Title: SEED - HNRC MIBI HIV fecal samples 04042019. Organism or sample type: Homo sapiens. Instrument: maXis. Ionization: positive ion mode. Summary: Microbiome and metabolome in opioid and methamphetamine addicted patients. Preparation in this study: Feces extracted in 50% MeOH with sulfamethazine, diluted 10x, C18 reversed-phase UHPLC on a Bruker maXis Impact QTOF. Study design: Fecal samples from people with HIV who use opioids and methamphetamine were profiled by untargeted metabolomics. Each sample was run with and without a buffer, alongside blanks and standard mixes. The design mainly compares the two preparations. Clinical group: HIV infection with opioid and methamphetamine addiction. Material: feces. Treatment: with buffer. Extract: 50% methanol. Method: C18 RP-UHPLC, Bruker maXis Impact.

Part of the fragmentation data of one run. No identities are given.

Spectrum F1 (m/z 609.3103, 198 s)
(120.0816 m/z, 19);(129.1011 m/z, 7);(133.0845 m/z, 5);(157.0961 m/z, 7);(173.0930 m/z, 8);(201.0880 m/z, 5);(201.1239 m/z, 8);(235.1085 m/z, 5);(258.1449 m/z, 11);(609.3098 m/z, 100)

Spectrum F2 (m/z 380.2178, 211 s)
(85.0303 m/z, 51);(117.0737 m/z, 15);(144.1075 m/z, 9);(145.1051 m/z, 64);(163.0795 m/z, 12);(173.1009 m/z, 16);(191.1115 m/z, 32);(275.1351 m/z, 100);(276.1381 m/z, 22);(380.2173 m/z, 27)

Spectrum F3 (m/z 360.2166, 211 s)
(84.0823 m/z, 55);(86.0985 m/z, 33);(89.0624 m/z, 84);(133.0904 m/z, 69);(163.0309 m/z, 31);(168.0810 m/z, 35);(170.0656 m/z, 53);(177.1169 m/z, 100);(189.0459 m/z, 44);(233.0755 m/z, 40)

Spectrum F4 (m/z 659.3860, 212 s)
(147.0822 m/z, 12);(157.0679 m/z, 34);(175.0794 m/z, 24);(226.1648 m/z, 30);(228.1082 m/z, 42);(229.1649 m/z, 100);(246.1198 m/z, 20);(268.1414 m/z, 12);(315.1422 m/z, 12);(333.1558 m/z, 13)

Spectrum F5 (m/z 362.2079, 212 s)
(89.0607 m/z, 26);(129.1065 m/z, 20);(133.0924 m/z, 42);(170.0640 m/z, 48);(188.0812 m/z, 28);(233.0878 m/z, 20);(362.2095 m/z, 100)

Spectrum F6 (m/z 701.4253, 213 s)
(86.1020 m/z, 2);(136.0819 m/z, 4);(182.0893 m/z, 2);(230.0855 m/z, 3);(260.1003 m/z, 2);(345.1198 m/z, 11);(458.2119 m/z, 3);(525.2653 m/z, 2);(644.0374 m/z, 5);(701.4244 m/z, 100)

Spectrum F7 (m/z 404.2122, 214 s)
(69.0361 m/z, 3);(89.0621 m/z, 6);(99.0463 m/z, 6);(305.1635 m/z, 5);(331.1819 m/z, 6);(347.1803 m/z, 7);(349.1879 m/z, 8);(391.2018 m/z, 5);(393.2225 m/z, 5);(404.2117 m/z, 100)

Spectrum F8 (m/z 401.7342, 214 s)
(89.0616 m/z, 100);(99.0460 m/z, 50);(133.0887 m/z, 44);(303.1476 m/z, 36);(305.1648 m/z, 41);(347.1787 m/z, 37);(349.1910 m/z, 52);(375.2091 m/z, 32);(391.2038 m/z, 96);(393.2253 m/z, 46)

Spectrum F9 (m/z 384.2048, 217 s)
(89.0591 m/z, 31);(133.0891 m/z, 15);(168.0848 m/z, 16);(177.1143 m/z, 15);(260.1283 m/z, 16);(381.6954 m/z, 13);(384.2025 m/z, 100)

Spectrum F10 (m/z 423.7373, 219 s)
(69.0341 m/z, 44);(87.0427 m/z, 41);(89.0597 m/z, 100);(144.0785 m/z, 39);(155.0690 m/z, 41);(196.0791 m/z, 39);(393.2073 m/z, 69);(419.2285 m/z, 59)

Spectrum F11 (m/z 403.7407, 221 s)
(89.0593 m/z, 88);(120.0814 m/z, 51);(133.0876 m/z, 83);(144.0770 m/z, 52);(168.0815 m/z, 100);(321.1186 m/z, 50)

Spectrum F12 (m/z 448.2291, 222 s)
(89.0588 m/z, 5);(99.0442 m/z, 6);(120.0836 m/z, 3);(133.0832 m/z, 3);(331.1677 m/z, 3);(347.1667 m/z, 3);(435.2192 m/z, 6);(437.2380 m/z, 5);(445.2214 m/z, 5);(448.2271 m/z, 100)

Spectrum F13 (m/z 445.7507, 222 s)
(86.0952 m/z, 55);(89.0586 m/z, 100);(120.0807 m/z, 73);(133.0863 m/z, 67);(168.0822 m/z, 56);(349.1811 m/z, 74);(391.1942 m/z, 78);(393.2076 m/z, 82);(435.2202 m/z, 66);(437.2364 m/z, 77)

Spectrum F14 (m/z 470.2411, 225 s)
(89.0599 m/z, 8);(99.0460 m/z, 6);(120.0796 m/z, 4);(133.0878 m/z, 4);(347.1651 m/z, 5);(391.1952 m/z, 4);(435.2200 m/z, 7);(437.2309 m/z, 4);(467.2258 m/z, 7);(470.2402 m/z, 100)

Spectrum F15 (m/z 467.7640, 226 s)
(87.0445 m/z, 57);(89.0619 m/z, 77);(110.0695 m/z, 79);(120.0816 m/z, 54);(133.0858 m/z, 100);(166.0877 m/z, 50);(177.1152 m/z, 51);(188.0745 m/z, 52);(375.2006 m/z, 55);(393.2094 m/z, 96)

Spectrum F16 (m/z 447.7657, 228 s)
(86.0951 m/z, 37);(89.0617 m/z, 47);(102.0667 m/z, 35);(110.0703 m/z, 30);(133.0866 m/z, 100);(134.0909 m/z, 32);(144.0771 m/z, 29);(303.1501 m/z, 28);(306.1543 m/z, 32);(309.0850 m/z, 46)

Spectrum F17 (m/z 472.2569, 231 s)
(89.0604 m/z, 5);(133.0866 m/z, 9);(285.1618 m/z, 6);(286.1612 m/z, 11);(343.1643 m/z, 4);(344.1684 m/z, 44);(345.1742 m/z, 54);(346.1778 m/z, 18);(469.2495 m/z, 12);(472.2570 m/z, 100)

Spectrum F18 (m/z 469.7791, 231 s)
(271.1425 m/z, 4);(285.1607 m/z, 20);(286.1631 m/z, 3);(343.1653 m/z, 17);(344.1732 m/z, 100);(345.1760 m/z, 21);(346.1788 m/z, 3);(468.2531 m/z, 7)

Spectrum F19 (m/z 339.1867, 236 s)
(112.0758 m/z, 4);(116.0681 m/z, 5);(120.0791 m/z, 3);(129.0674 m/z, 3);(144.1017 m/z, 12);(156.0781 m/z, 3);(167.0722 m/z, 8);(168.0807 m/z, 100);(169.0871 m/z, 27)

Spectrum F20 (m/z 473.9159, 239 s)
(89.0601 m/z, 46);(133.0893 m/z, 31);(177.1126 m/z, 31);(217.1059 m/z, 40);(261.1254 m/z, 30);(393.2073 m/z, 37);(437.2368 m/z, 74);(471.9044 m/z, 48);(472.2407 m/z, 36);(473.9161 m/z, 100)

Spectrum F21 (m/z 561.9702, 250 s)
(89.0599 m/z, 20);(133.0851 m/z, 21);(393.2097 m/z, 16);(437.2347 m/z, 24);(481.2608 m/z, 24);(525.2900 m/z, 21);(526.2874 m/z, 12);(559.9650 m/z, 25);(560.2928 m/z, 17);(561.9678 m/z, 100)

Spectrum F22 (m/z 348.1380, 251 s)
(124.0743 m/z, 17);(148.0765 m/z, 12);(152.0533 m/z, 28);(163.0323 m/z, 11);(166.0860 m/z, 36);(177.0482 m/z, 46);(180.0477 m/z, 68);(198.0590 m/z, 22);(205.0414 m/z, 15);(223.0544 m/z, 100)

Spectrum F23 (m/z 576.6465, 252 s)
(89.0577 m/z, 18);(133.0854 m/z, 41);(393.2094 m/z, 23);(437.2390 m/z, 24);(481.2604 m/z, 34);(482.2649 m/z, 17);(525.2925 m/z, 24);(569.3165 m/z, 19);(574.6339 m/z, 24);(576.6417 m/z, 100)

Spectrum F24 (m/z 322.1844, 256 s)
(72.0809 m/z, 5);(117.0685 m/z, 5);(129.0699 m/z, 5);(143.0717 m/z, 6);(156.0814 m/z, 27);(167.0742 m/z, 5);(168.0803 m/z, 100);(169.0872 m/z, 43);(170.0915 m/z, 5);(223.1226 m/z, 9)

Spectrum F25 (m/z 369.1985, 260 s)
(110.0604 m/z, 9);(130.0836 m/z, 6);(144.1012 m/z, 25);(159.0643 m/z, 6);(164.0780 m/z, 7);(167.0721 m/z, 7);(168.0801 m/z, 100);(169.0870 m/z, 31);(170.0909 m/z, 8);(195.0930 m/z, 8)

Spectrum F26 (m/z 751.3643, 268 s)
(129.0512 m/z, 7);(144.1030 m/z, 7);(168.0807 m/z, 100);(169.0864 m/z, 11);(184.0772 m/z, 7);(365.1703 m/z, 7);(701.3351 m/z, 9);(733.3556 m/z, 46);(734.3598 m/z, 19);(735.3571 m/z, 7)

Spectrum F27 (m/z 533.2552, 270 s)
(142.9397 m/z, 3);(409.1795 m/z, 100);(410.1832 m/z, 36);(411.1848 m/z, 6);(443.1468 m/z, 2);(531.1675 m/z, 2);(533.2526 m/z, 16)

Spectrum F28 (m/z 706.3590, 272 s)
(168.0806 m/z, 19);(169.0862 m/z, 5);(184.0784 m/z, 11);(343.1601 m/z, 4);(355.2579 m/z, 5);(458.2081 m/z, 100);(459.2137 m/z, 34);(460.2157 m/z, 5);(582.2826 m/z, 12);(706.3607 m/z, 49)

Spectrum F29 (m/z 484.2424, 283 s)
(144.0982 m/z, 2);(285.1221 m/z, 3);(289.1494 m/z, 3);(345.1454 m/z, 16);(346.1425 m/z, 3);(359.1600 m/z, 100);(360.1632 m/z, 32);(361.1649 m/z, 5)

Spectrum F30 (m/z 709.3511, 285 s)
(168.0801 m/z, 100);(169.0849 m/z, 15);(184.0722 m/z, 3);(278.1320 m/z, 3);(333.1422 m/z, 3);(458.2115 m/z, 7);(459.2120 m/z, 6);(538.2670 m/z, 8);(709.3510 m/z, 34)

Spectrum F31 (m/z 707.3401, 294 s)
(167.0718 m/z, 4);(168.0809 m/z, 100);(169.0850 m/z, 17);(184.0748 m/z, 2);(200.0715 m/z, 5);(363.2189 m/z, 4);(534.3090 m/z, 13);(535.3083 m/z, 6);(536.2540 m/z, 4);(707.3381 m/z, 12)

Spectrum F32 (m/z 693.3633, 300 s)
(129.1022 m/z, 5);(168.0808 m/z, 100);(169.0835 m/z, 23);(184.0742 m/z, 7);(262.1475 m/z, 4);(517.1676 m/z, 4);(522.2744 m/z, 9);(613.3323 m/z, 4);(690.3356 m/z, 8);(693.3578 m/z, 16)

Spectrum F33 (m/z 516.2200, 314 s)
(142.9378 m/z, 14);(144.1020 m/z, 3);(162.1122 m/z, 100);(163.1162 m/z, 9);(328.1048 m/z, 7);(346.1155 m/z, 2);(373.1254 m/z, 3);(430.1357 m/z, 7);(457.1467 m/z, 5);(516.2206 m/z, 11)

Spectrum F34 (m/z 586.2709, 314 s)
(253.1331 m/z, 3);(269.1306 m/z, 2);(285.1227 m/z, 2);(297.1237 m/z, 100);(298.1267 m/z, 21);(299.1386 m/z, 33);(300.1431 m/z, 6);(583.2553 m/z, 59);(584.2579 m/z, 29);(586.2726 m/z, 15)

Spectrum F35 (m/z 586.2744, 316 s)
(253.1341 m/z, 3);(269.1275 m/z, 2);(271.1085 m/z, 2);(297.1235 m/z, 100);(298.1262 m/z, 21);(299.1385 m/z, 36);(300.1429 m/z, 8);(583.2547 m/z, 50);(584.2581 m/z, 27);(586.2739 m/z, 18)

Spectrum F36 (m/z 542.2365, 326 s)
(142.9384 m/z, 19);(162.1125 m/z, 100);(163.1150 m/z, 8);(354.1190 m/z, 4);(399.1416 m/z, 2);(456.1508 m/z, 4);(459.3426 m/z, 3);(483.1610 m/z, 4);(542.2344 m/z, 14)

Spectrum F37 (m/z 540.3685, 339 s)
(142.0247 m/z, 6);(142.9383 m/z, 100);(162.1129 m/z, 6);(166.0832 m/z, 12);(398.2504 m/z, 17);(416.2580 m/z, 6);(421.2740 m/z, 5);(496.2112 m/z, 6);(501.2273 m/z, 8);(515.2220 m/z, 5)

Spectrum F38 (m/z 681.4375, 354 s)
(293.2201 m/z, 82);(294.2235 m/z, 7);(415.2823 m/z, 100);(416.2855 m/z, 28);(417.2893 m/z, 4);(433.2924 m/z, 5)

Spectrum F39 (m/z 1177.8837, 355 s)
(339.2687 m/z, 6);(357.2793 m/z, 100);(358.2826 m/z, 26);(359.2858 m/z, 3);(375.2896 m/z, 18);(376.2931 m/z, 5);(767.5804 m/z, 3);(785.5919 m/z, 14);(786.5953 m/z, 8);(787.5994 m/z, 2)

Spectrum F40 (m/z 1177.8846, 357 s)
(339.2681 m/z, 6);(357.2790 m/z, 100);(358.2827 m/z, 25);(359.2843 m/z, 4);(375.2892 m/z, 17);(376.2932 m/z, 4);(393.2999 m/z, 2);(785.5906 m/z, 11);(786.5946 m/z, 6)

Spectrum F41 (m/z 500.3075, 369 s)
(89.0611 m/z, 5);(133.0888 m/z, 6);(147.0828 m/z, 3);(349.1898 m/z, 3);(393.2189 m/z, 3);(437.2457 m/z, 4);(481.2741 m/z, 4);(495.2659 m/z, 3);(497.2953 m/z, 4);(500.3064 m/z, 100)

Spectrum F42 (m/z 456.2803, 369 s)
(89.0610 m/z, 8);(133.0896 m/z, 12);(147.0829 m/z, 12);(305.1643 m/z, 6);(377.2022 m/z, 4);(393.2166 m/z, 7);(421.2259 m/z, 4);(453.2707 m/z, 5);(453.7719 m/z, 5);(456.2786 m/z, 100)

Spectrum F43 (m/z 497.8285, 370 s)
(89.0618 m/z, 74);(133.0888 m/z, 100);(147.0830 m/z, 41);(177.1160 m/z, 34);(191.1120 m/z, 29);(305.1625 m/z, 26);(349.1911 m/z, 34);(393.2204 m/z, 27);(437.2457 m/z, 47);(481.2726 m/z, 52)

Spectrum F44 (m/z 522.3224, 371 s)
(89.0619 m/z, 6);(133.0883 m/z, 7);(144.0801 m/z, 2);(147.0833 m/z, 3);(177.1155 m/z, 3);(393.2183 m/z, 3);(437.2448 m/z, 3);(481.2705 m/z, 5);(519.3116 m/z, 3);(522.3198 m/z, 100)

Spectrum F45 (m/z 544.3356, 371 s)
(89.0612 m/z, 4);(133.0891 m/z, 8);(144.0804 m/z, 2);(177.1172 m/z, 2);(393.2188 m/z, 2);(437.2457 m/z, 2);(481.2716 m/z, 3);(525.3016 m/z, 3);(541.3193 m/z, 2);(544.3337 m/z, 100)

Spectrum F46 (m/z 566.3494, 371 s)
(89.0621 m/z, 4);(133.0889 m/z, 7);(147.0831 m/z, 2);(166.0942 m/z, 2);(177.1153 m/z, 2);(437.2465 m/z, 2);(481.2757 m/z, 2);(525.3005 m/z, 3);(563.3420 m/z, 3);(566.3467 m/z, 100)

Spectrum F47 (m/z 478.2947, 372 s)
(89.0612 m/z, 10);(133.0879 m/z, 11);(177.1172 m/z, 4);(184.0778 m/z, 4);(305.1630 m/z, 7);(337.2828 m/z, 11);(338.2849 m/z, 4);(393.2226 m/z, 4);(437.2489 m/z, 6);(478.2914 m/z, 100)

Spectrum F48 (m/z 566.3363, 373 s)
(294.2040 m/z, 100);(295.2071 m/z, 15);(563.3503 m/z, 3);(566.3350 m/z, 14)

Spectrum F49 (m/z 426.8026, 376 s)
(90.0548 m/z, 32);(223.1372 m/z, 23);(241.1477 m/z, 15);(266.1787 m/z, 94);(267.1819 m/z, 19);(284.1895 m/z, 78);(302.2006 m/z, 26);(310.1693 m/z, 100);(311.1717 m/z, 18);(328.1794 m/z, 61)

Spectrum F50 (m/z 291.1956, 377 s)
(81.9958 m/z, 8);(128.0002 m/z, 9);(223.1365 m/z, 43);(241.1482 m/z, 30);(254.2130 m/z, 8);(259.1603 m/z, 8);(266.1788 m/z, 100);(267.1829 m/z, 19);(284.1890 m/z, 59);(285.1953 m/z, 13)

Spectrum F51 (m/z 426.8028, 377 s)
(90.0550 m/z, 34);(223.1363 m/z, 15);(241.1480 m/z, 16);(266.1787 m/z, 83);(284.1901 m/z, 81);(285.1942 m/z, 16);(302.1999 m/z, 23);(310.1686 m/z, 100);(311.1735 m/z, 17);(328.1787 m/z, 57)

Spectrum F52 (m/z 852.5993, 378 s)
(310.1700 m/z, 14);(316.1858 m/z, 100);(328.1804 m/z, 12);(399.2170 m/z, 6);(493.4076 m/z, 3);(537.3934 m/z, 6);(581.3838 m/z, 79);(582.3865 m/z, 26);(583.3876 m/z, 5);(757.4714 m/z, 6)

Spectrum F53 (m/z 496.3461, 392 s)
(86.0978 m/z, 6);(104.1079 m/z, 27);(125.0015 m/z, 7);(184.0753 m/z, 100);(185.0789 m/z, 7);(258.1127 m/z, 2);(313.2768 m/z, 5);(478.3336 m/z, 5);(493.3192 m/z, 2);(496.3443 m/z, 12)

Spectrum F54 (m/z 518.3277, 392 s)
(86.0984 m/z, 11);(104.1082 m/z, 35);(146.9836 m/z, 16);(277.2136 m/z, 8);(313.2758 m/z, 23);(407.2068 m/z, 11);(459.2540 m/z, 100);(460.2571 m/z, 27);(478.2866 m/z, 9);(518.3291 m/z, 17)

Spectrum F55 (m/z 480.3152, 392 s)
(121.0657 m/z, 6);(163.1497 m/z, 3);(165.0945 m/z, 5);(308.3020 m/z, 4);(309.3048 m/z, 3);(339.2926 m/z, 31);(340.2970 m/z, 5);(353.1727 m/z, 4);(478.2871 m/z, 100);(478.7887 m/z, 58)

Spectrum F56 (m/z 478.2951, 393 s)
(89.0620 m/z, 4);(121.0677 m/z, 9);(133.0892 m/z, 5);(165.0953 m/z, 3);(233.1962 m/z, 4);(407.2144 m/z, 3);(451.2423 m/z, 4);(475.2837 m/z, 9);(475.7881 m/z, 6);(478.2938 m/z, 100)

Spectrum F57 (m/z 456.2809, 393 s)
(89.0616 m/z, 6);(121.0672 m/z, 14);(133.0888 m/z, 7);(147.0840 m/z, 3);(233.1949 m/z, 6);(407.2151 m/z, 4);(453.2719 m/z, 15);(453.7729 m/z, 12);(454.2779 m/z, 3);(456.2800 m/z, 100)

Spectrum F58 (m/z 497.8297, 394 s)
(89.0617 m/z, 32);(121.0674 m/z, 63);(133.0892 m/z, 45);(147.0838 m/z, 17);(177.1163 m/z, 20);(184.0777 m/z, 34);(233.1961 m/z, 42);(277.2235 m/z, 16);(494.3282 m/z, 28);(495.3313 m/z, 100)

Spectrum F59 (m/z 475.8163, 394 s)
(89.0614 m/z, 41);(102.0696 m/z, 15);(121.0675 m/z, 100);(133.0887 m/z, 40);(147.0840 m/z, 15);(165.0950 m/z, 24);(177.1169 m/z, 13);(233.1947 m/z, 35);(277.2218 m/z, 12);(407.2147 m/z, 11)

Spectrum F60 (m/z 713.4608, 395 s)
(713.4610 m/z, 100)

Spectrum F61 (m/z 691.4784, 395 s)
(89.0616 m/z, 45);(121.0673 m/z, 26);(133.0887 m/z, 84);(147.0836 m/z, 23);(165.0945 m/z, 27);(177.1162 m/z, 34);(233.1954 m/z, 86);(234.1988 m/z, 15);(277.2225 m/z, 100);(278.2261 m/z, 21)

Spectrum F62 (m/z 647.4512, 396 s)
(89.0616 m/z, 43);(121.0674 m/z, 30);(133.0887 m/z, 75);(147.0837 m/z, 27);(165.0946 m/z, 31);(177.1165 m/z, 27);(233.1953 m/z, 96);(234.1986 m/z, 18);(277.2227 m/z, 100);(278.2262 m/z, 21)

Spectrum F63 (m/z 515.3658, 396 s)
(89.0611 m/z, 41);(121.0665 m/z, 66);(133.0878 m/z, 46);(147.0827 m/z, 32);(165.0934 m/z, 42);(177.1161 m/z, 12);(233.1936 m/z, 100);(234.1970 m/z, 17);(277.2204 m/z, 61);(278.2237 m/z, 13)

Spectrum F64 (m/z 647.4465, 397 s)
(89.0610 m/z, 46);(121.0664 m/z, 32);(133.0878 m/z, 80);(147.0826 m/z, 28);(165.0934 m/z, 31);(177.1150 m/z, 29);(233.1935 m/z, 100);(234.1967 m/z, 18);(277.2206 m/z, 99);(278.2240 m/z, 20)

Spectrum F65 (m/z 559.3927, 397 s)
(89.0610 m/z, 42);(121.0665 m/z, 47);(133.0877 m/z, 57);(147.0825 m/z, 29);(165.0934 m/z, 36);(177.1153 m/z, 17);(233.1935 m/z, 100);(234.1973 m/z, 18);(277.2205 m/z, 77);(278.2239 m/z, 16)

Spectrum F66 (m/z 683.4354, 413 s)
(683.3029 m/z, 2);(683.4352 m/z, 100);(683.7412 m/z, 1)

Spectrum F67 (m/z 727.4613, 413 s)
(727.4612 m/z, 100)

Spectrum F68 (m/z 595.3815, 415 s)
(455.3152 m/z, 2);(456.3178 m/z, 1);(595.3845 m/z, 100)

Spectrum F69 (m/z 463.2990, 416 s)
(398.2437 m/z, 3);(421.2679 m/z, 4);(463.3028 m/z, 100)

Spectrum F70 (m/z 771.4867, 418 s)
(128.9519 m/z, 1);(771.4864 m/z, 100)

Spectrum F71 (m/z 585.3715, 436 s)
(80.9466 m/z, 3);(89.0619 m/z, 5);(144.0792 m/z, 5);(297.1212 m/z, 5);(377.2181 m/z, 3);(558.0132 m/z, 3);(582.3694 m/z, 6);(582.8588 m/z, 3);(585.3710 m/z, 100)

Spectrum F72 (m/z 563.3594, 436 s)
(563.3560 m/z, 100)

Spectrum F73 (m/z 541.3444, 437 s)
(81.0744 m/z, 5);(481.3625 m/z, 6);(541.3447 m/z, 100)

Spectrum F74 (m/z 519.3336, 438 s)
(128.9482 m/z, 6);(139.1136 m/z, 5);(177.1108 m/z, 5);(184.0754 m/z, 6);(481.3613 m/z, 8);(519.3297 m/z, 100)

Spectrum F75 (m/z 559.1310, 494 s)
(223.0656 m/z, 7);(225.0596 m/z, 5);(227.0414 m/z, 3);(268.9951 m/z, 4);(281.0512 m/z, 3);(283.0518 m/z, 7);(301.2122 m/z, 19);(355.0702 m/z, 4);(357.0693 m/z, 9);(559.1295 m/z, 100)

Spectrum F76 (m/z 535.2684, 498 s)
(281.0537 m/z, 7);(282.2761 m/z, 9);(355.0696 m/z, 6);(435.2516 m/z, 6);(448.2209 m/z, 8);(474.2937 m/z, 7);(475.3065 m/z, 5);(507.2721 m/z, 10);(533.3619 m/z, 7);(535.2728 m/z, 100)

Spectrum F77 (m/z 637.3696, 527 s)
(221.0048 m/z, 5);(634.1484 m/z, 23);(635.1478 m/z, 40);(637.3690 m/z, 100)

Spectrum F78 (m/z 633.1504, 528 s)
(223.0633 m/z, 6);(281.0505 m/z, 5);(283.0488 m/z, 3);(299.0651 m/z, 3);(300.0605 m/z, 3);(355.0705 m/z, 6);(356.0704 m/z, 5);(357.0685 m/z, 11);(358.0677 m/z, 4);(633.1498 m/z, 100)

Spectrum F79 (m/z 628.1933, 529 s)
(223.0636 m/z, 42);(225.0434 m/z, 17);(266.9998 m/z, 28);(281.0524 m/z, 26);(299.0611 m/z, 21);(341.0205 m/z, 21);(355.0699 m/z, 100);(356.0716 m/z, 31);(357.0675 m/z, 19);(371.1024 m/z, 21)

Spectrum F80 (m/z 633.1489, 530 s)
(223.0636 m/z, 4);(225.0579 m/z, 4);(266.9983 m/z, 4);(281.0536 m/z, 3);(285.0103 m/z, 3);(333.1185 m/z, 4);(355.0716 m/z, 6);(356.0735 m/z, 4);(357.0670 m/z, 9);(633.1489 m/z, 100)

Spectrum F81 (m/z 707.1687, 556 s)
(184.8894 m/z, 4);(343.0108 m/z, 3);(355.0701 m/z, 3);(357.0742 m/z, 6);(371.0989 m/z, 2);(707.1681 m/z, 100)

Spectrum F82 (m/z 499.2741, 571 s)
(80.9477 m/z, 3);(128.9548 m/z, 4);(184.8891 m/z, 11);(497.2830 m/z, 4);(499.2745 m/z, 100)

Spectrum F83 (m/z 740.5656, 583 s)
(147.0678 m/z, 12);(149.0459 m/z, 12);(207.0310 m/z, 11);(221.0842 m/z, 17);(281.0522 m/z, 46);(299.0607 m/z, 31);(341.0179 m/z, 30);(359.0305 m/z, 12);(415.0352 m/z, 14);(740.5682 m/z, 100)

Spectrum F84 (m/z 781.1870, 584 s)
(282.0453 m/z, 2);(283.0511 m/z, 3);(299.0584 m/z, 4);(341.0117 m/z, 3);(355.0714 m/z, 11);(356.0786 m/z, 2);(357.0655 m/z, 3);(373.0997 m/z, 2);(431.0821 m/z, 3);(781.1875 m/z, 100)

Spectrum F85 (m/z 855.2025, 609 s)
(267.0000 m/z, 6);(283.0481 m/z, 6);(343.0165 m/z, 5);(355.0684 m/z, 17);(356.0714 m/z, 14);(357.0689 m/z, 13);(358.0686 m/z, 6);(361.0319 m/z, 5);(373.0952 m/z, 4);(855.2045 m/z, 100)

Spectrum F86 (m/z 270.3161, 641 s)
(184.2080 m/z, 6);(186.2212 m/z, 31);(187.2278 m/z, 8);(254.2427 m/z, 5);(270.3180 m/z, 100)

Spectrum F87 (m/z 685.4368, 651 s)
(685.4359 m/z, 100)

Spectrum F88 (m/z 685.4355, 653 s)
(685.4357 m/z, 100)

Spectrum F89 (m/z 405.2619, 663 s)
(90.9759 m/z, 5);(405.2618 m/z, 100)

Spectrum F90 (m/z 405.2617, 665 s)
(405.1725 m/z, 10);(405.2618 m/z, 100)
